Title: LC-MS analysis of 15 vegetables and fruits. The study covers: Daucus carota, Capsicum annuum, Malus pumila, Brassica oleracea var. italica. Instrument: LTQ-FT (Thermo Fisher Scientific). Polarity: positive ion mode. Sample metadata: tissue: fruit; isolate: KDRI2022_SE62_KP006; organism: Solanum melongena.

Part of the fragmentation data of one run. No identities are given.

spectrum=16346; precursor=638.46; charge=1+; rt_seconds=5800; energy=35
|| ProductMz || Rel. Int. ||
|| 291.18 || 60 ||
|| 292.52 || 7 ||
|| 311.29 || 5 ||
|| 333.62 || 7 ||
|| 360.67 || 5 ||
|| 504.38 || 5 ||
|| 553.54 || 6 ||
|| 571.56 || 6 ||
|| 585.38 || 20 ||
|| 589.54 || 10 ||
|| 603.09 || 100 ||
|| 619.93 || 21 ||
|| 620.60 || 56 ||
|| 621.32 || 44 ||
//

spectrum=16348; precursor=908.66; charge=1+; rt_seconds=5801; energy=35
|| ProductMz || Rel. Int. ||
|| 301.02 || 6 ||
|| 355.05 || 2 ||
|| 415.27 || 4 ||
|| 441.10 || 2 ||
|| 485.18 || 8 ||
|| 520.91 || 5 ||
|| 617.43 || 3 ||
|| 653.52 || 4 ||
|| 655.68 || 3 ||
|| 723.34 || 7 ||
|| 803.51 || 2 ||
|| 847.52 || 6 ||
|| 890.68 || 27 ||
|| 891.33 || 100 ||
//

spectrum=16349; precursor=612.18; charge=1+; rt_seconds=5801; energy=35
|| ProductMz || Rel. Int. ||
|| 221.06 || 6 ||
|| 267.03 || 23 ||
|| 268.02 || 9 ||
|| 268.98 || 15 ||
|| 281.15 || 7 ||
|| 283.15 || 9 ||
|| 284.93 || 4 ||
|| 305.39 || 4 ||
|| 355.08 || 67 ||
|| 356.13 || 40 ||
|| 357.04 || 100 ||
|| 373.10 || 6 ||
|| 578.88 || 7 ||
|| 593.52 || 8 ||
//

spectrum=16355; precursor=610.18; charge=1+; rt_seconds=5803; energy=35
|| ProductMz || Rel. Int. ||
|| 221.02 || 5 ||
|| 266.97 || 21 ||
|| 281.01 || 10 ||
|| 355.02 || 100 ||
|| 370.96 || 5 ||
|| 576.86 || 3 ||
|| 591.45 || 2 ||
//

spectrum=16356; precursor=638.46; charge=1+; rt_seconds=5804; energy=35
|| ProductMz || Rel. Int. ||
|| 275.22 || 5 ||
|| 291.15 || 48 ||
|| 293.06 || 8 ||
|| 309.26 || 5 ||
|| 385.29 || 8 ||
|| 553.28 || 5 ||
|| 571.12 || 12 ||
|| 579.23 || 9 ||
|| 585.15 || 14 ||
|| 589.43 || 10 ||
|| 592.43 || 5 ||
|| 603.05 || 100 ||
|| 620.76 || 54 ||
|| 621.53 || 14 ||
//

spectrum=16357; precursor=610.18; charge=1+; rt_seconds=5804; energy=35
|| ProductMz || Rel. Int. ||
|| 221.15 || 6 ||
|| 223.05 || 5 ||
|| 266.99 || 18 ||
|| 267.97 || 8 ||
|| 269.08 || 15 ||
|| 281.05 || 8 ||
|| 282.02 || 5 ||
|| 283.05 || 6 ||
|| 355.08 || 56 ||
|| 356.12 || 48 ||
|| 357.11 || 100 ||
|| 372.95 || 5 ||
|| 417.07 || 5 ||
|| 578.98 || 6 ||
//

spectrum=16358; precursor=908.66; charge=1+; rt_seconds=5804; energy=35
|| ProductMz || Rel. Int. ||
|| 265.28 || 2 ||
|| 301.23 || 3 ||
|| 353.14 || 2 ||
|| 655.32 || 3 ||
|| 661.39 || 2 ||
|| 723.25 || 5 ||
|| 738.31 || 2 ||
|| 759.15 || 2 ||
|| 847.56 || 5 ||
|| 873.46 || 2 ||
|| 890.50 || 6 ||
|| 891.25 || 100 ||
|| 891.96 || 4 ||
|| 908.75 || 3 ||
//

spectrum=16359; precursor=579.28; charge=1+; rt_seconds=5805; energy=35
|| ProductMz || Rel. Int. ||
|| 243.13 || 3 ||
|| 261.19 || 10 ||
|| 317.32 || 2 ||
|| 335.28 || 3 ||
|| 353.21 || 22 ||
|| 427.43 || 3 ||
|| 507.33 || 5 ||
|| 533.13 || 2 ||
|| 543.37 || 4 ||
|| 561.18 || 100 ||
//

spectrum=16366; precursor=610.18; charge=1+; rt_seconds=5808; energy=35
|| ProductMz || Rel. Int. ||
|| 221.08 || 6 ||
|| 266.93 || 18 ||
|| 281.06 || 11 ||
|| 355.01 || 100 ||
|| 370.97 || 5 ||
|| 576.80 || 2 ||
|| 592.54 || 2 ||
//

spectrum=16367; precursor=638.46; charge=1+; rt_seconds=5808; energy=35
|| ProductMz || Rel. Int. ||
|| 291.27 || 52 ||
|| 293.25 || 20 ||
|| 295.29 || 16 ||
|| 412.10 || 9 ||
|| 571.26 || 11 ||
|| 579.38 || 13 ||
|| 585.29 || 17 ||
|| 589.42 || 11 ||
|| 602.61 || 22 ||
|| 603.28 || 100 ||
|| 607.33 || 12 ||
|| 619.58 || 11 ||
|| 620.54 || 40 ||
|| 621.33 || 58 ||
//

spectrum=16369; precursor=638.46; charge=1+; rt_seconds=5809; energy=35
|| ProductMz || Rel. Int. ||
|| 293.27 || 26 ||
|| 333.39 || 62 ||
|| 349.28 || 20 ||
|| 371.18 || 41 ||
|| 387.12 || 32 ||
|| 389.22 || 92 ||
|| 390.34 || 38 ||
|| 406.95 || 34 ||
|| 580.39 || 23 ||
|| 611.41 || 35 ||
|| 612.63 || 19 ||
|| 621.51 || 84 ||
|| 622.42 || 100 ||
|| 623.36 || 37 ||
//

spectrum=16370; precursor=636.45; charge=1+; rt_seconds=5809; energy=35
|| ProductMz || Rel. Int. ||
|| 275.23 || 34 ||
|| 291.26 || 29 ||
|| 293.17 || 28 ||
|| 327.21 || 14 ||
|| 551.40 || 19 ||
|| 569.26 || 20 ||
|| 576.05 || 16 ||
|| 583.37 || 34 ||
|| 587.41 || 46 ||
|| 600.82 || 96 ||
|| 601.59 || 79 ||
|| 605.47 || 21 ||
|| 618.52 || 100 ||
|| 619.34 || 29 ||
//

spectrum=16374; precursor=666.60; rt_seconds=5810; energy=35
|| ProductMz || Rel. Int. ||
|| 275.19 || 42 ||
|| 277.18 || 64 ||
|| 291.00 || 75 ||
|| 293.28 || 65 ||
|| 295.35 || 56 ||
|| 305.12 || 26 ||
|| 307.16 || 30 ||
|| 585.47 || 42 ||
|| 599.37 || 100 ||
|| 617.15 || 73 ||
|| 634.80 || 36 ||
|| 636.34 || 23 ||
|| 648.39 || 59 ||
|| 649.12 || 48 ||
//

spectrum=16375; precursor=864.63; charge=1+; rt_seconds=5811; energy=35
|| ProductMz || Rel. Int. ||
|| 265.10 || 4 ||
|| 301.10 || 3 ||
|| 309.00 || 6 ||
|| 353.07 || 3 ||
|| 397.06 || 3 ||
|| 433.14 || 3 ||
|| 441.22 || 3 ||
|| 485.12 || 2 ||
|| 609.24 || 2 ||
|| 679.37 || 3 ||
|| 759.21 || 4 ||
|| 803.07 || 3 ||
|| 846.51 || 4 ||
|| 847.20 || 100 ||
//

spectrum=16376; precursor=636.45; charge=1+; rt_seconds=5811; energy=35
|| ProductMz || Rel. Int. ||
|| 275.27 || 35 ||
|| 291.11 || 14 ||
|| 293.24 || 31 ||
|| 295.08 || 20 ||
|| 446.27 || 12 ||
|| 569.57 || 10 ||
|| 576.29 || 13 ||
|| 583.49 || 22 ||
|| 587.36 || 22 ||
|| 600.41 || 26 ||
|| 601.41 || 100 ||
|| 605.01 || 12 ||
|| 618.27 || 58 ||
|| 619.01 || 41 ||
//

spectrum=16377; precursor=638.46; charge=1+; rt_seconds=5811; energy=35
|| ProductMz || Rel. Int. ||
|| 333.40 || 59 ||
|| 335.35 || 35 ||
|| 369.23 || 32 ||
|| 371.05 || 19 ||
|| 387.33 || 23 ||
|| 389.38 || 73 ||
|| 390.33 || 36 ||
|| 406.83 || 35 ||
|| 407.91 || 19 ||
|| 605.31 || 28 ||
|| 612.46 || 18 ||
|| 621.43 || 63 ||
|| 622.53 || 100 ||
|| 623.54 || 29 ||
//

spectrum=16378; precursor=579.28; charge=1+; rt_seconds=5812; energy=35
|| ProductMz || Rel. Int. ||
|| 243.26 || 5 ||
|| 261.17 || 12 ||
|| 297.00 || 2 ||
|| 335.29 || 3 ||
|| 353.26 || 34 ||
|| 433.55 || 2 ||
|| 525.21 || 2 ||
|| 542.39 || 3 ||
|| 543.34 || 7 ||
|| 560.60 || 11 ||
|| 561.24 || 100 ||
//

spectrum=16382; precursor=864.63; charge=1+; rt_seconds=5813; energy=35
|| ProductMz || Rel. Int. ||
|| 265.15 || 4 ||
|| 301.02 || 5 ||
|| 309.07 || 3 ||
|| 397.14 || 5 ||
|| 485.31 || 4 ||
|| 679.40 || 4 ||
|| 803.63 || 5 ||
|| 847.32 || 100 ||
//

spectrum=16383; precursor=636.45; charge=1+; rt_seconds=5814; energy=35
|| ProductMz || Rel. Int. ||
|| 239.54 || 11 ||
|| 275.23 || 22 ||
|| 277.15 || 14 ||
|| 291.16 || 16 ||
|| 293.23 || 23 ||
|| 295.22 || 19 ||
|| 309.22 || 11 ||
|| 569.35 || 12 ||
|| 576.11 || 16 ||
|| 576.95 || 13 ||
|| 583.51 || 22 ||
|| 601.24 || 100 ||
|| 618.30 || 53 ||
|| 619.36 || 24 ||
//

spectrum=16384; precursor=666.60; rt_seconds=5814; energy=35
|| ProductMz || Rel. Int. ||
|| 275.10 || 51 ||
|| 277.32 || 32 ||
|| 291.13 || 66 ||
|| 293.09 || 50 ||
|| 295.20 || 32 ||
|| 413.46 || 18 ||
|| 567.48 || 18 ||
|| 585.19 || 20 ||
|| 599.52 || 26 ||
|| 603.28 || 26 ||
|| 617.15 || 100 ||
|| 630.99 || 39 ||
|| 648.44 || 82 ||
|| 649.41 || 24 ||
//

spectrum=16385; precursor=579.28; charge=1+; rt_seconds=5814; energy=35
|| ProductMz || Rel. Int. ||
|| 243.18 || 4 ||
|| 261.22 || 9 ||
|| 353.29 || 24 ||
|| 417.05 || 2 ||
|| 433.33 || 2 ||
|| 519.53 || 2 ||
|| 532.66 || 2 ||
|| 543.37 || 6 ||
|| 561.25 || 100 ||
//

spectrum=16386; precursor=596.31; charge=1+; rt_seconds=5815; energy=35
|| ProductMz || Rel. Int. ||
|| 239.28 || 5 ||
|| 243.19 || 6 ||
|| 261.23 || 17 ||
|| 270.24 || 5 ||
|| 302.23 || 44 ||
|| 335.35 || 8 ||
|| 353.20 || 11 ||
|| 356.11 || 6 ||
|| 456.28 || 4 ||
|| 536.94 || 5 ||
|| 561.23 || 100 ||
|| 577.69 || 12 ||
|| 578.57 || 17 ||
|| 579.25 || 46 ||
//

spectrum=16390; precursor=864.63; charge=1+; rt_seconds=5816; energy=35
|| ProductMz || Rel. Int. ||
|| 264.85 || 3 ||
|| 267.24 || 2 ||
|| 300.96 || 9 ||
|| 309.04 || 4 ||
|| 353.00 || 4 ||
|| 396.99 || 4 ||
|| 441.10 || 4 ||
|| 529.30 || 2 ||
|| 573.02 || 2 ||
|| 679.37 || 3 ||
|| 803.14 || 4 ||
|| 846.64 || 12 ||
|| 847.36 || 100 ||
//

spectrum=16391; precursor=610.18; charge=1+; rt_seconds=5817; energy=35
|| ProductMz || Rel. Int. ||
|| 221.05 || 4 ||
|| 251.05 || 2 ||
|| 266.99 || 18 ||
|| 268.01 || 15 ||
|| 281.02 || 7 ||
|| 281.98 || 8 ||
|| 284.93 || 2 ||
|| 298.77 || 2 ||
|| 355.07 || 78 ||
|| 356.03 || 100 ||
|| 370.94 || 2 ||
|| 371.94 || 7 ||
|| 577.84 || 5 ||
|| 592.66 || 3 ||
//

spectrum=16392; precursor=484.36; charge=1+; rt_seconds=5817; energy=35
|| ProductMz || Rel. Int. ||
|| 160.89 || 24 ||
|| 253.35 || 15 ||
|| 265.49 || 20 ||
|| 295.11 || 67 ||
|| 315.90 || 16 ||
|| 345.31 || 17 ||
|| 374.49 || 15 ||
|| 410.42 || 18 ||
|| 434.38 || 16 ||
|| 448.62 || 23 ||
|| 452.50 || 48 ||
|| 466.20 || 38 ||
|| 467.21 || 100 ||
|| 469.13 || 16 ||
//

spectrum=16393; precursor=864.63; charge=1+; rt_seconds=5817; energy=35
|| ProductMz || Rel. Int. ||
|| 257.05 || 6 ||
|| 301.31 || 4 ||
|| 309.00 || 6 ||
|| 353.05 || 9 ||
|| 433.16 || 4 ||
|| 521.26 || 6 ||
|| 591.36 || 4 ||
|| 679.14 || 8 ||
|| 759.48 || 5 ||
|| 760.54 || 5 ||
|| 784.89 || 3 ||
|| 804.38 || 3 ||
|| 847.28 || 100 ||
|| 848.26 || 100 ||
//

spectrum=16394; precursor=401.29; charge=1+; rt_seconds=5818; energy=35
|| ProductMz || Rel. Int. ||
|| 126.93 || 13 ||
|| 132.77 || 14 ||
|| 144.86 || 13 ||
|| 150.91 || 56 ||
|| 200.93 || 6 ||
|| 237.18 || 9 ||
|| 239.10 || 33 ||
|| 266.02 || 4 ||
|| 334.59 || 45 ||
|| 335.25 || 100 ||
|| 359.89 || 6 ||
|| 383.22 || 80 ||
|| 385.03 || 37 ||
|| 386.13 || 8 ||
//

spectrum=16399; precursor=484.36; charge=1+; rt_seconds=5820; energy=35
|| ProductMz || Rel. Int. ||
|| 295.26 || 46 ||
|| 315.12 || 21 ||
|| 396.32 || 18 ||
|| 408.30 || 28 ||
|| 420.35 || 15 ||
|| 434.70 || 15 ||
|| 435.32 || 13 ||
|| 438.48 || 20 ||
|| 439.27 || 18 ||
|| 443.02 || 20 ||
|| 448.56 || 37 ||
|| 453.43 || 23 ||
|| 466.28 || 53 ||
|| 467.12 || 100 ||
//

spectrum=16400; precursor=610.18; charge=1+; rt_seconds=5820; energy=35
|| ProductMz || Rel. Int. ||
|| 221.03 || 6 ||
|| 250.95 || 2 ||
|| 266.95 || 23 ||
|| 268.06 || 14 ||
|| 281.01 || 9 ||
|| 281.96 || 8 ||
|| 355.06 || 77 ||
|| 356.09 || 100 ||
|| 370.98 || 5 ||
|| 372.08 || 6 ||
|| 414.95 || 2 ||
|| 577.98 || 3 ||
|| 592.41 || 3 ||
|| 593.62 || 5 ||
//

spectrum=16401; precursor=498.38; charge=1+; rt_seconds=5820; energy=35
|| ProductMz || Rel. Int. ||
|| 277.15 || 57 ||
|| 295.14 || 100 ||
|| 431.34 || 3 ||
|| 449.13 || 23 ||
|| 467.11 || 18 ||
|| 480.41 || 6 ||
//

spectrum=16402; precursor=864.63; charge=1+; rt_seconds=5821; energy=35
|| ProductMz || Rel. Int. ||
|| 257.10 || 2 ||
|| 300.92 || 10 ||
|| 302.08 || 2 ||
|| 309.17 || 5 ||
|| 353.14 || 6 ||
|| 441.18 || 4 ||
|| 485.22 || 3 ||
|| 573.19 || 3 ||
|| 679.47 || 8 ||
|| 759.17 || 3 ||
|| 760.37 || 2 ||
|| 803.62 || 5 ||
|| 847.37 || 100 ||
|| 848.44 || 55 ||
//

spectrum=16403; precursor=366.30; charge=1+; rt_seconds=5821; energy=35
|| ProductMz || Rel. Int. ||
|| 120.96 || 2 ||
|| 139.97 || 2 ||
|| 149.02 || 3 ||
|| 166.06 || 2 ||
|| 175.12 || 3 ||
|| 214.04 || 3 ||
|| 240.02 || 3 ||
|| 245.13 || 35 ||
|| 263.20 || 100 ||
|| 308.40 || 2 ||
|| 320.38 || 3 ||
|| 330.28 || 21 ||
|| 348.26 || 94 ||
|| 349.45 || 5 ||
//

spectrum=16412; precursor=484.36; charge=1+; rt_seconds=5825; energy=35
|| ProductMz || Rel. Int. ||
|| 159.74 || 7 ||
|| 271.29 || 12 ||
|| 277.05 || 13 ||
|| 295.15 || 49 ||
|| 385.39 || 7 ||
|| 435.14 || 9 ||
|| 442.78 || 15 ||
|| 448.22 || 6 ||
|| 449.09 || 5 ||
|| 452.62 || 6 ||
|| 456.32 || 7 ||
|| 466.20 || 23 ||
|| 467.05 || 100 ||
|| 484.75 || 8 ||
//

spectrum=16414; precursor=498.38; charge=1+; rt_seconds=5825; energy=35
|| ProductMz || Rel. Int. ||
|| 277.13 || 45 ||
|| 295.20 || 100 ||
|| 449.15 || 19 ||
|| 466.51 || 3 ||
|| 467.22 || 15 ||
//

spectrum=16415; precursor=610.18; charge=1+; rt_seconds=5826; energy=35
|| ProductMz || Rel. Int. ||
|| 221.07 || 4 ||
|| 266.95 || 20 ||
|| 268.00 || 17 ||
|| 281.07 || 9 ||
|| 282.04 || 9 ||
|| 355.08 || 77 ||
|| 356.03 || 100 ||
|| 370.97 || 4 ||
|| 371.94 || 5 ||
|| 415.95 || 2 ||
|| 489.72 || 3 ||
|| 577.90 || 3 ||
|| 592.84 || 2 ||
|| 593.72 || 4 ||
//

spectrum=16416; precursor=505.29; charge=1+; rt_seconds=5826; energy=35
|| ProductMz || Rel. Int. ||
|| 202.20 || 8 ||
|| 211.08 || 100 ||
|| 271.11 || 6 ||
|| 277.27 || 6 ||
|| 315.12 || 7 ||
|| 317.18 || 6 ||
|| 327.32 || 27 ||
|| 333.28 || 17 ||
|| 335.32 || 12 ||
|| 459.39 || 6 ||
|| 469.32 || 21 ||
|| 486.87 || 55 ||
|| 487.51 || 56 ||
|| 489.20 || 5 ||
//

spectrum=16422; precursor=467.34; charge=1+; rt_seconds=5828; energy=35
|| ProductMz || Rel. Int. ||
|| 211.40 || 2 ||
|| 263.22 || 3 ||
|| 268.84 || 3 ||
|| 271.25 || 5 ||
|| 277.01 || 14 ||
|| 283.32 || 5 ||
|| 295.19 || 100 ||
|| 339.18 || 2 ||
|| 365.31 || 5 ||
|| 378.20 || 3 ||
|| 393.38 || 5 ||
|| 431.32 || 22 ||
|| 448.51 || 5 ||
|| 449.30 || 37 ||
//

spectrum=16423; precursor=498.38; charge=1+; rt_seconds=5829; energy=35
|| ProductMz || Rel. Int. ||
|| 277.25 || 48 ||
|| 295.16 || 100 ||
|| 431.29 || 2 ||
|| 449.15 || 20 ||
|| 466.58 || 2 ||
|| 467.25 || 16 ||
//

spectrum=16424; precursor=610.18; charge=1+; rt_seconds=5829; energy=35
|| ProductMz || Rel. Int. ||
|| 221.04 || 6 ||
|| 266.96 || 20 ||
|| 281.07 || 11 ||
|| 284.90 || 3 ||
|| 355.11 || 100 ||
|| 370.97 || 4 ||
|| 415.10 || 2 ||
|| 488.93 || 2 ||
|| 576.83 || 2 ||
//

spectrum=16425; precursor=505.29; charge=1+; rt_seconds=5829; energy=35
|| ProductMz || Rel. Int. ||
|| 201.01 || 22 ||
|| 211.03 || 100 ||
|| 275.13 || 8 ||
|| 317.20 || 10 ||
|| 327.27 || 16 ||
|| 328.32 || 12 ||
|| 333.32 || 7 ||
|| 335.59 || 12 ||
|| 445.35 || 12 ||
|| 454.95 || 8 ||
|| 473.12 || 11 ||
|| 486.15 || 12 ||
|| 487.28 || 51 ||
|| 488.19 || 9 ||
//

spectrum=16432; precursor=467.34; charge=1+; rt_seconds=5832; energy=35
|| ProductMz || Rel. Int. ||
|| 261.05 || 4 ||
|| 270.08 || 4 ||
|| 277.19 || 16 ||
|| 295.24 || 100 ||
|| 319.25 || 3 ||
|| 341.27 || 2 ||
|| 349.09 || 2 ||
|| 379.02 || 2 ||
|| 409.29 || 5 ||
|| 413.49 || 6 ||
|| 431.35 || 5 ||
|| 443.97 || 2 ||
|| 449.26 || 25 ||
//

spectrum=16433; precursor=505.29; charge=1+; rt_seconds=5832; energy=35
|| ProductMz || Rel. Int. ||
|| 198.26 || 11 ||
|| 201.06 || 47 ||
|| 211.00 || 100 ||
|| 309.34 || 18 ||
|| 317.15 || 13 ||
|| 327.38 || 20 ||
|| 333.27 || 52 ||
|| 451.18 || 14 ||
|| 455.01 || 12 ||
|| 456.33 || 11 ||
|| 469.46 || 12 ||
|| 473.21 || 19 ||
|| 487.21 || 55 ||
|| 505.01 || 11 ||
//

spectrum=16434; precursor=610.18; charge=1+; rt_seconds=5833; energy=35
|| ProductMz || Rel. Int. ||
|| 221.11 || 6 ||
|| 250.98 || 2 ||
|| 267.00 || 18 ||
|| 281.01 || 9 ||
|| 355.09 || 100 ||
|| 370.92 || 4 ||
|| 576.87 || 3 ||
//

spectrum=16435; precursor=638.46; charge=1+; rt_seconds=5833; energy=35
|| ProductMz || Rel. Int. ||
|| 291.11 || 6 ||
|| 293.24 || 5 ||
|| 295.36 || 10 ||
|| 387.28 || 11 ||
|| 413.18 || 5 ||
|| 420.36 || 6 ||
|| 567.48 || 6 ||
|| 579.35 || 19 ||
|| 585.39 || 19 ||
|| 603.24 || 100 ||
|| 610.37 || 5 ||
|| 619.24 || 15 ||
|| 620.54 || 50 ||
|| 621.38 || 47 ||
//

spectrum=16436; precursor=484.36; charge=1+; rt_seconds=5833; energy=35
|| ProductMz || Rel. Int. ||
|| 232.99 || 2 ||
|| 278.01 || 4 ||
|| 295.14 || 23 ||
|| 296.17 || 35 ||
|| 398.15 || 3 ||
|| 413.23 || 2 ||
|| 450.20 || 3 ||
|| 454.00 || 3 ||
|| 467.40 || 24 ||
|| 468.09 || 100 ||
//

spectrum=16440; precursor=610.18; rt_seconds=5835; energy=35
|| ProductMz || Rel. Int. ||
|| 220.96 || 6 ||
|| 266.96 || 19 ||
|| 281.08 || 10 ||
|| 284.86 || 2 ||
|| 355.04 || 100 ||
|| 370.98 || 5 ||
|| 414.98 || 2 ||
|| 576.86 || 3 ||
//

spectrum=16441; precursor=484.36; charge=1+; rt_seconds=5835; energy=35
|| ProductMz || Rel. Int. ||
|| 232.95 || 5 ||
|| 287.32 || 4 ||
|| 295.08 || 37 ||
|| 296.08 || 52 ||
|| 328.35 || 4 ||
|| 375.13 || 3 ||
|| 389.30 || 3 ||
|| 424.51 || 6 ||
|| 443.46 || 7 ||
|| 449.45 || 7 ||
|| 450.25 || 9 ||
|| 466.40 || 5 ||
|| 467.94 || 100 ||
|| 468.96 || 5 ||
//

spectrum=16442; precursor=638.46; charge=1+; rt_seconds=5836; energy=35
|| ProductMz || Rel. Int. ||
|| 291.28 || 9 ||
|| 293.21 || 8 ||
|| 295.22 || 15 ||
|| 311.23 || 8 ||
|| 387.26 || 13 ||
|| 467.70 || 4 ||
|| 551.36 || 10 ||
|| 579.33 || 14 ||
|| 585.26 || 20 ||
|| 589.35 || 11 ||
|| 603.08 || 100 ||
|| 620.47 || 38 ||
|| 621.36 || 31 ||
|| 624.37 || 10 ||
//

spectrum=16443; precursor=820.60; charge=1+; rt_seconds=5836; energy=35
|| ProductMz || Rel. Int. ||
|| 257.00 || 3 ||
|| 265.02 || 2 ||
|| 301.01 || 9 ||
|| 309.08 || 4 ||
|| 353.13 || 4 ||
|| 397.16 || 3 ||
|| 441.07 || 2 ||
|| 484.86 || 2 ||
|| 635.37 || 6 ||
|| 671.34 || 2 ||
|| 759.33 || 7 ||
|| 784.87 || 3 ||
|| 803.24 || 100 ||
//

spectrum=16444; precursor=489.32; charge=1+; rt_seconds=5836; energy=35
|| ProductMz || Rel. Int. ||
|| 195.05 || 7 ||
|| 311.16 || 4 ||
|| 317.17 || 100 ||
|| 318.30 || 7 ||
|| 333.26 || 3 ||
|| 335.14 || 5 ||
|| 373.55 || 2 ||
|| 379.42 || 4 ||
|| 397.24 || 3 ||
|| 401.00 || 9 ||
|| 453.34 || 6 ||
|| 470.23 || 2 ||
|| 471.27 || 18 ||
//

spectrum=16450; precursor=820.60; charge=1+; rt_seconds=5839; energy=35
|| ProductMz || Rel. Int. ||
|| 257.13 || 2 ||
|| 265.12 || 3 ||
|| 301.11 || 6 ||
|| 309.07 || 3 ||
|| 353.21 || 5 ||
|| 397.10 || 2 ||
|| 485.11 || 2 ||
|| 635.27 || 5 ||
|| 715.49 || 2 ||
|| 759.40 || 5 ||
|| 802.58 || 5 ||
|| 803.36 || 100 ||
//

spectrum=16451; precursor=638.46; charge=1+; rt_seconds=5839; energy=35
|| ProductMz || Rel. Int. ||
|| 293.14 || 7 ||
|| 295.05 || 14 ||
|| 309.20 || 6 ||
|| 311.36 || 6 ||
|| 331.35 || 5 ||
|| 377.42 || 7 ||
|| 385.30 || 7 ||
|| 387.22 || 6 ||
|| 579.37 || 10 ||
|| 585.24 || 19 ||
|| 589.36 || 14 ||
|| 603.19 || 100 ||
|| 619.70 || 24 ||
|| 620.84 || 70 ||
//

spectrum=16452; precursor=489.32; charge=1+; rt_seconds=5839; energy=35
|| ProductMz || Rel. Int. ||
|| 195.12 || 7 ||
|| 317.22 || 100 ||
|| 318.03 || 4 ||
|| 333.40 || 3 ||
|| 335.34 || 2 ||
|| 349.12 || 2 ||
|| 401.08 || 17 ||
|| 443.37 || 2 ||
|| 444.91 || 2 ||
|| 453.21 || 4 ||
|| 471.39 || 29 ||
|| 472.42 || 3 ||
//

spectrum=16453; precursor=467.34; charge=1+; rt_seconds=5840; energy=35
|| ProductMz || Rel. Int. ||
|| 210.97 || 9 ||
|| 246.23 || 10 ||
|| 278.39 || 12 ||
|| 295.15 || 34 ||
|| 296.24 || 100 ||
|| 311.23 || 7 ||
|| 373.47 || 7 ||
|| 380.25 || 14 ||
|| 411.21 || 8 ||
|| 423.03 || 8 ||
|| 432.49 || 26 ||
|| 441.49 || 9 ||
|| 450.41 || 31 ||
|| 451.20 || 18 ||
//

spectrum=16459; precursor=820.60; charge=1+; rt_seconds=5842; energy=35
|| ProductMz || Rel. Int. ||
|| 257.13 || 4 ||
|| 265.10 || 4 ||
|| 300.94 || 7 ||
|| 309.00 || 4 ||
|| 353.11 || 4 ||
|| 397.01 || 3 ||
|| 485.04 || 3 ||
|| 521.09 || 2 ||
|| 635.24 || 6 ||
|| 715.15 || 4 ||
|| 759.30 || 4 ||
|| 803.23 || 100 ||
//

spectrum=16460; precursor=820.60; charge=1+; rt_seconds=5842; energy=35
|| ProductMz || Rel. Int. ||
|| 257.05 || 5 ||
|| 265.04 || 5 ||
|| 300.92 || 7 ||
|| 309.13 || 3 ||
|| 353.02 || 4 ||
|| 397.04 || 4 ||
|| 485.11 || 2 ||
|| 529.09 || 2 ||
|| 635.29 || 5 ||
|| 715.32 || 4 ||
|| 759.80 || 2 ||
|| 803.27 || 100 ||
|| 804.29 || 44 ||
//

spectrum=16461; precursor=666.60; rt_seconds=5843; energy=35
|| ProductMz || Rel. Int. ||
|| 273.19 || 22 ||
|| 275.22 || 33 ||
|| 291.27 || 44 ||
|| 293.15 || 80 ||
|| 295.14 || 83 ||
|| 305.20 || 23 ||
|| 309.26 || 29 ||
|| 322.51 || 22 ||
|| 585.22 || 52 ||
|| 598.96 || 26 ||
|| 603.32 || 84 ||
|| 617.37 || 51 ||
|| 631.24 || 30 ||
|| 648.22 || 100 ||
//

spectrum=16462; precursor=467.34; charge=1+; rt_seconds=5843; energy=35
|| ProductMz || Rel. Int. ||
|| 137.21 || 7 ||
|| 143.89 || 6 ||
|| 243.26 || 7 ||
|| 244.06 || 5 ||
|| 254.85 || 8 ||
|| 278.29 || 26 ||
|| 295.30 || 29 ||
|| 296.17 || 100 ||
|| 367.00 || 8 ||
|| 380.50 || 6 ||
|| 422.55 || 20 ||
|| 432.07 || 8 ||
|| 436.27 || 7 ||
|| 450.43 || 68 ||
//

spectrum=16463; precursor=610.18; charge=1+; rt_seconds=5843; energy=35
|| ProductMz || Rel. Int. ||
|| 221.01 || 7 ||
|| 267.09 || 16 ||
|| 267.99 || 9 ||
|| 268.98 || 16 ||
|| 281.11 || 8 ||
|| 282.15 || 5 ||
|| 283.13 || 5 ||
|| 355.01 || 59 ||
|| 355.99 || 42 ||
|| 357.11 || 100 ||
|| 370.96 || 6 ||
|| 372.99 || 5 ||
|| 579.00 || 5 ||
|| 594.59 || 6 ||
//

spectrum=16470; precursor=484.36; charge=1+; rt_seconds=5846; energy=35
|| ProductMz || Rel. Int. ||
|| 232.57 || 14 ||
|| 277.32 || 10 ||
|| 277.95 || 7 ||
|| 283.29 || 9 ||
|| 295.13 || 76 ||
|| 336.47 || 7 ||
|| 388.18 || 7 ||
|| 410.32 || 7 ||
|| 435.14 || 8 ||
|| 438.43 || 9 ||
|| 449.50 || 12 ||
|| 466.38 || 44 ||
|| 467.16 || 100 ||
|| 484.51 || 6 ||
//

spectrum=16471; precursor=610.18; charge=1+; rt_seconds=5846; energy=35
|| ProductMz || Rel. Int. ||
|| 221.00 || 5 ||
|| 222.02 || 3 ||
|| 266.97 || 21 ||
|| 267.99 || 12 ||
|| 281.02 || 9 ||
|| 282.15 || 6 ||
|| 284.85 || 2 ||
|| 355.02 || 80 ||
|| 356.08 || 100 ||
|| 371.11 || 4 ||
|| 372.01 || 4 ||
|| 415.12 || 2 ||
|| 577.86 || 6 ||
|| 593.52 || 5 ||
//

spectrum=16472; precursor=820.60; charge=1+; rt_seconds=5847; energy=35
|| ProductMz || Rel. Int. ||
|| 256.96 || 3 ||
|| 300.99 || 7 ||
|| 309.03 || 4 ||
|| 352.99 || 3 ||
|| 397.11 || 4 ||
|| 528.94 || 2 ||
|| 635.23 || 5 ||
|| 759.42 || 4 ||
|| 760.28 || 2 ||
|| 803.25 || 100 ||
|| 804.36 || 39 ||
//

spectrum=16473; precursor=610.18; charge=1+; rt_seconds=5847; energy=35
|| ProductMz || Rel. Int. ||
|| 220.94 || 6 ||
|| 267.00 || 20 ||
|| 268.02 || 8 ||
|| 269.08 || 27 ||
|| 281.13 || 9 ||
|| 282.17 || 6 ||
|| 283.09 || 10 ||
|| 355.05 || 72 ||
|| 356.10 || 65 ||
|| 357.04 || 100 ||
|| 370.89 || 3 ||
|| 373.07 || 4 ||
|| 578.95 || 6 ||
|| 593.91 || 5 ||
//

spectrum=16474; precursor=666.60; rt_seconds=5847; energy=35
|| ProductMz || Rel. Int. ||
|| 275.26 || 23 ||
|| 277.26 || 55 ||
|| 293.26 || 100 ||
|| 295.18 || 61 ||
|| 309.28 || 26 ||
|| 581.47 || 26 ||
|| 585.12 || 29 ||
|| 599.29 || 47 ||
|| 603.22 || 27 ||
|| 616.42 || 27 ||
|| 617.36 || 71 ||
|| 630.42 || 29 ||
|| 648.53 || 92 ||
|| 649.69 || 33 ||
//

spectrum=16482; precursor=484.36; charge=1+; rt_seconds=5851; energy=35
|| ProductMz || Rel. Int. ||
|| 228.15 || 8 ||
|| 238.37 || 9 ||
|| 253.09 || 9 ||
|| 258.17 || 9 ||
|| 277.17 || 71 ||
|| 295.12 || 100 ||
|| 304.09 || 9 ||
|| 421.85 || 10 ||
|| 426.30 || 12 ||
|| 438.12 || 16 ||
|| 438.93 || 11 ||
|| 442.22 || 8 ||
|| 466.49 || 59 ||
|| 467.29 || 80 ||
//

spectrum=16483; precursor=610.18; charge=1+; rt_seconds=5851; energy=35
|| ProductMz || Rel. Int. ||
|| 220.99 || 5 ||
|| 222.05 || 3 ||
|| 267.02 || 19 ||
|| 268.04 || 14 ||
|| 281.00 || 11 ||
|| 282.02 || 6 ||
|| 355.02 || 80 ||
|| 356.00 || 100 ||
|| 371.02 || 3 ||
|| 372.04 || 5 ||
|| 577.75 || 5 ||
|| 592.39 || 3 ||
|| 593.47 || 5 ||
//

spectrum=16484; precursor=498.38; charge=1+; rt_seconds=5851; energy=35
|| ProductMz || Rel. Int. ||
|| 249.35 || 2 ||
|| 277.14 || 55 ||
|| 293.11 || 2 ||
|| 295.17 || 100 ||
|| 431.24 || 4 ||
|| 449.23 || 31 ||
|| 467.00 || 15 ||
|| 480.39 || 5 ||
//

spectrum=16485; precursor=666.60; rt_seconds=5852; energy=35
|| ProductMz || Rel. Int. ||
|| 275.09 || 27 ||
|| 277.09 || 32 ||
|| 291.21 || 22 ||
|| 293.23 || 100 ||
|| 295.15 || 44 ||
|| 305.18 || 25 ||
|| 554.19 || 26 ||
|| 581.11 || 25 ||
|| 585.19 || 22 ||
|| 599.06 || 54 ||
|| 617.17 || 70 ||
|| 635.28 || 22 ||
|| 647.37 || 26 ||
|| 648.32 || 61 ||
//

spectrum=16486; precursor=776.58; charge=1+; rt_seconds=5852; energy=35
|| ProductMz || Rel. Int. ||
|| 257.00 || 4 ||
|| 264.98 || 3 ||
|| 301.02 || 3 ||
|| 308.98 || 2 ||
|| 353.16 || 4 ||
|| 397.15 || 2 ||
|| 591.20 || 6 ||
|| 715.33 || 2 ||
|| 757.57 || 3 ||
|| 759.21 || 100 ||
//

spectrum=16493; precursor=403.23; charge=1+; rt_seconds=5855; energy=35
|| ProductMz || Rel. Int. ||
|| 152.95 || 4 ||
|| 212.94 || 3 ||
|| 216.96 || 4 ||
|| 268.85 || 4 ||
|| 272.90 || 13 ||
|| 328.92 || 100 ||
|| 360.95 || 12 ||
|| 385.22 || 4 ||
//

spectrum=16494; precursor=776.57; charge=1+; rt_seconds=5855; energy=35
|| ProductMz || Rel. Int. ||
|| 257.15 || 4 ||
|| 265.05 || 4 ||
|| 301.02 || 8 ||
|| 309.18 || 5 ||
|| 353.03 || 4 ||
|| 397.23 || 2 ||
|| 441.18 || 3 ||
|| 591.17 || 6 ||
|| 671.03 || 2 ||
|| 715.37 || 5 ||
|| 758.80 || 13 ||
|| 759.41 || 100 ||
//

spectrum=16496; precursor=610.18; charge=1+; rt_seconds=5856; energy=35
|| ProductMz || Rel. Int. ||
|| 221.00 || 7 ||
|| 222.03 || 4 ||
|| 266.91 || 20 ||
|| 267.91 || 14 ||
|| 281.04 || 11 ||
|| 282.11 || 9 ||
|| 284.83 || 2 ||
|| 355.10 || 100 ||
|| 356.10 || 94 ||
|| 370.99 || 3 ||
|| 372.03 || 7 ||
|| 416.14 || 3 ||
|| 578.12 || 3 ||
|| 593.42 || 4 ||
//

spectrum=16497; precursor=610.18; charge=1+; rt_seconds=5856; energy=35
|| ProductMz || Rel. Int. ||
|| 221.01 || 7 ||
|| 266.96 || 22 ||
|| 268.07 || 9 ||
|| 269.05 || 16 ||
|| 280.99 || 10 ||
|| 282.17 || 5 ||
|| 283.09 || 6 ||
|| 355.02 || 61 ||
|| 356.11 || 46 ||
|| 357.13 || 100 ||
|| 370.96 || 4 ||
|| 372.90 || 4 ||
|| 578.71 || 6 ||
|| 594.42 || 5 ||
//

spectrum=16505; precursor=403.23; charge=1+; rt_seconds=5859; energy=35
|| ProductMz || Rel. Int. ||
|| 212.92 || 4 ||
|| 216.97 || 3 ||
|| 268.76 || 6 ||
|| 272.86 || 14 ||
|| 328.86 || 100 ||
|| 361.02 || 12 ||
//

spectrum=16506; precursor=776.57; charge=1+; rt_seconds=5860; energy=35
|| ProductMz || Rel. Int. ||
|| 257.14 || 2 ||
|| 265.09 || 4 ||
|| 300.93 || 8 ||
|| 309.04 || 4 ||
|| 353.16 || 4 ||
|| 397.15 || 3 ||
|| 441.15 || 2 ||
|| 591.26 || 7 ||
|| 671.32 || 3 ||
|| 715.35 || 4 ||
|| 759.23 || 100 ||
//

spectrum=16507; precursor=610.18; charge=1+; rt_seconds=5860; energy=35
|| ProductMz || Rel. Int. ||
|| 221.08 || 5 ||
|| 267.02 || 21 ||
|| 281.09 || 10 ||
|| 284.95 || 2 ||
|| 355.02 || 100 ||
|| 370.93 || 4 ||
|| 414.95 || 2 ||
|| 576.86 || 3 ||
|| 592.86 || 3 ||
//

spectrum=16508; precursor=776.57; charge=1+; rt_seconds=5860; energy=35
|| ProductMz || Rel. Int. ||
|| 257.01 || 5 ||
|| 265.04 || 3 ||
|| 301.05 || 5 ||
|| 309.03 || 4 ||
|| 353.13 || 4 ||
|| 397.06 || 3 ||
|| 591.27 || 5 ||
|| 671.48 || 2 ||
|| 715.29 || 4 ||
|| 759.29 || 100 ||
|| 760.33 || 36 ||
//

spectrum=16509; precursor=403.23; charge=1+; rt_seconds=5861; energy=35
|| ProductMz || Rel. Int. ||
|| 217.03 || 2 ||
|| 268.82 || 2 ||
|| 269.82 || 5 ||
|| 272.72 || 6 ||
|| 273.90 || 7 ||
|| 329.01 || 28 ||
|| 329.99 || 100 ||
|| 355.05 || 5 ||
|| 361.47 || 3 ||
|| 362.11 || 7 ||
|| 373.22 || 2 ||
|| 386.18 || 8 ||
//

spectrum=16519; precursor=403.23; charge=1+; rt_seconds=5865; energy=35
|| ProductMz || Rel. Int. ||
|| 152.92 || 2 ||
|| 268.64 || 6 ||
|| 272.84 || 13 ||
|| 328.89 || 100 ||
|| 361.09 || 11 ||
|| 385.34 || 3 ||
//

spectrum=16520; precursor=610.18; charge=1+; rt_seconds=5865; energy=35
|| ProductMz || Rel. Int. ||
|| 221.04 || 6 ||
|| 251.04 || 2 ||
|| 266.96 || 20 ||
|| 281.06 || 10 ||
|| 284.96 || 2 ||
|| 355.02 || 100 ||
|| 370.96 || 5 ||
|| 414.96 || 3 ||
|| 577.04 || 2 ||
//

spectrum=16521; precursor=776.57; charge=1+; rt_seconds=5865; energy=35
|| ProductMz || Rel. Int. ||
|| 257.02 || 5 ||
|| 265.13 || 4 ||
|| 300.96 || 8 ||
|| 309.04 || 4 ||
|| 353.17 || 5 ||
|| 397.16 || 3 ||
|| 591.27 || 7 ||
|| 671.32 || 2 ||
|| 715.27 || 4 ||
|| 759.25 || 100 ||
|| 760.29 || 32 ||
//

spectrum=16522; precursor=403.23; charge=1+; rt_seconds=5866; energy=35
|| ProductMz || Rel. Int. ||
|| 152.93 || 3 ||
|| 214.01 || 3 ||
|| 269.76 || 4 ||
|| 272.81 || 6 ||
|| 273.87 || 6 ||
|| 328.76 || 27 ||
|| 329.82 || 100 ||
|| 337.18 || 2 ||
|| 355.24 || 3 ||
|| 361.86 || 12 ||
|| 362.75 || 2 ||
|| 386.26 || 8 ||
//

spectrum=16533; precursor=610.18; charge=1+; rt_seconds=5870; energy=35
|| ProductMz || Rel. Int. ||
|| 221.08 || 5 ||
|| 266.96 || 23 ||
|| 281.14 || 10 ||
|| 355.02 || 100 ||
|| 370.93 || 5 ||
|| 576.99 || 2 ||
|| 592.62 || 2 ||
//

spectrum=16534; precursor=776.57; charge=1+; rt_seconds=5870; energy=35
|| ProductMz || Rel. Int. ||
|| 257.08 || 5 ||
|| 265.06 || 4 ||
|| 301.05 || 7 ||
|| 309.12 || 5 ||
|| 353.02 || 4 ||
|| 397.16 || 3 ||
|| 591.17 || 7 ||
|| 592.23 || 3 ||
|| 671.20 || 4 ||
|| 715.23 || 3 ||
|| 716.33 || 2 ||
|| 759.24 || 100 ||
|| 760.28 || 42 ||
//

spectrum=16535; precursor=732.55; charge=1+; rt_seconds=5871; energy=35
|| ProductMz || Rel. Int. ||
|| 221.11 || 3 ||
|| 256.92 || 4 ||
|| 265.02 || 2 ||
|| 301.06 || 7 ||
|| 309.14 || 2 ||
|| 353.16 || 4 ||
|| 547.31 || 6 ||
|| 627.41 || 2 ||
|| 671.26 || 5 ||
|| 715.29 || 100 ||
//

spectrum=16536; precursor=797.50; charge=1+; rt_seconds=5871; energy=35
|| ProductMz || Rel. Int. ||
|| 347.28 || 28 ||
|| 362.90 || 24 ||
|| 456.84 || 20 ||
|| 507.08 || 23 ||
|| 534.96 || 27 ||
|| 589.90 || 30 ||
|| 735.60 || 20 ||
|| 739.44 || 31 ||
|| 751.06 || 25 ||
|| 753.48 || 34 ||
|| 762.87 || 21 ||
|| 765.47 || 30 ||
|| 778.61 || 24 ||
|| 779.34 || 100 ||
//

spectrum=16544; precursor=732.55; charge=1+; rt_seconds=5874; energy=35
|| ProductMz || Rel. Int. ||
|| 257.09 || 4 ||
|| 265.13 || 4 ||
|| 301.02 || 7 ||
|| 309.04 || 3 ||
|| 353.14 || 3 ||
|| 397.21 || 3 ||
|| 547.31 || 5 ||
|| 627.34 || 2 ||
|| 671.26 || 4 ||
|| 715.26 || 100 ||
//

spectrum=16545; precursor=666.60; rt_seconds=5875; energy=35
|| ProductMz || Rel. Int. ||
|| 275.13 || 79 ||
|| 277.26 || 72 ||
|| 291.24 || 63 ||
|| 293.27 || 94 ||
|| 295.21 || 78 ||
|| 585.12 || 41 ||
|| 599.32 || 38 ||
|| 603.38 || 41 ||
|| 617.12 || 55 ||
|| 630.67 || 43 ||
|| 631.45 || 35 ||
|| 635.15 || 39 ||
|| 648.35 || 100 ||
|| 649.23 || 71 ||
//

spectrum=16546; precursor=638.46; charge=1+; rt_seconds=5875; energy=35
|| ProductMz || Rel. Int. ||
|| 290.89 || 14 ||
|| 331.18 || 11 ||
|| 387.16 || 11 ||
|| 388.04 || 8 ||
|| 389.47 || 9 ||
|| 549.65 || 12 ||
|| 553.64 || 15 ||
|| 585.12 || 20 ||
|| 602.60 || 41 ||
|| 603.40 || 100 ||
|| 607.37 || 10 ||
|| 619.48 || 14 ||
|| 620.31 || 55 ||
|| 621.25 || 40 ||
//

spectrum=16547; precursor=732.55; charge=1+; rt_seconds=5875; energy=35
|| ProductMz || Rel. Int. ||
|| 257.09 || 3 ||
|| 265.04 || 4 ||
|| 300.97 || 5 ||
|| 308.97 || 5 ||
|| 353.16 || 3 ||
|| 397.09 || 3 ||
|| 441.13 || 2 ||
|| 547.17 || 7 ||
|| 671.19 || 4 ||
|| 715.27 || 100 ||
|| 716.25 || 32 ||
//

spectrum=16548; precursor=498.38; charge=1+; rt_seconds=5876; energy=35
|| ProductMz || Rel. Int. ||
|| 154.97 || 2 ||
|| 277.14 || 23 ||
|| 279.12 || 6 ||
|| 295.18 || 100 ||
|| 449.20 || 12 ||
|| 452.55 || 2 ||
|| 466.81 || 4 ||
|| 480.26 || 6 ||
//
